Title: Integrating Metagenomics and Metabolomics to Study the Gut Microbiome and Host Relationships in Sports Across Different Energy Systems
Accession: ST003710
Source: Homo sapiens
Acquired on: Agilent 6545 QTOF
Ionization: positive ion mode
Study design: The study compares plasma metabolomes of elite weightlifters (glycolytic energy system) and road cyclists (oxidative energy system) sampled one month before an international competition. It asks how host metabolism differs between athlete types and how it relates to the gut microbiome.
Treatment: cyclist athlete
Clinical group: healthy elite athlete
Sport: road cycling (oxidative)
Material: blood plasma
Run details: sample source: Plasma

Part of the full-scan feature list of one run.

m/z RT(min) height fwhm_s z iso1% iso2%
787.662 14.98 8.3e3 10 - - -
87.937 14.98 2.7e3 37 - - -
924.487 14.98 1.5e3 47 - - -
731.541 14.98 1.3e3 22 - - -
349.295 14.98 1.3e3 6 - - -
902.487 14.98 1.3e3 17 - - -
716.554 15.00 6.2e3 12 - - -
884.498 15.00 4.4e3 92 - - -
930.493 15.00 3.8e3 59 - - -
823.539 15.00 3.0e3 20 - - -
84.946 15.00 2.3e3 81 - - -
816.643 15.00 2.1e3 15 - - -
956.508 15.00 1.9e3 45 - - -
522.453 15.00 1.6e3 6 - - -
878.472 15.00 1.6e3 19 - - -
774.565 15.01 5.2e3 26 1 61 -
57.935 15.01 4.2e3 99 - - -
798.625 15.01 3.7e3 11 - - -
767.535 15.01 2.5e3 7 - - -
822.599 15.01 2.4e3 7 - - -
826.559 15.01 1.9e3 12 - - -
121.072 15.01 1.8e3 67 - - -
946.468 15.01 1.7e3 49 - - -
445.368 15.01 1.7e3 44 - - -
916.517 15.01 1.5e3 6 - - -
355.070 15.01 1.4e3 23 - - -
597.511 15.05 4.8e3 21 1 37 -
774.597 15.05 4.6e3 40 - - -
585.478 15.05 3.6e3 11 1 35 -
645.498 15.05 3.5e3 5 1 41 -
673.530 15.05 2.9e3 10 - - -
541.388 15.05 2.8e3 6 - - -
161.096 15.05 1.7e3 7 - - -
81.070 15.06 6.7e3 5 - - -
363.311 15.06 2.9e3 14 - - -
519.405 15.06 2.6e3 13 - - -
517.388 15.06 2.5e3 24 - - -
177.112 15.06 2.1e3 59 - - -
449.364 15.06 1.5e3 14 - - -
57.070 15.08 7.6e3 5 - - -
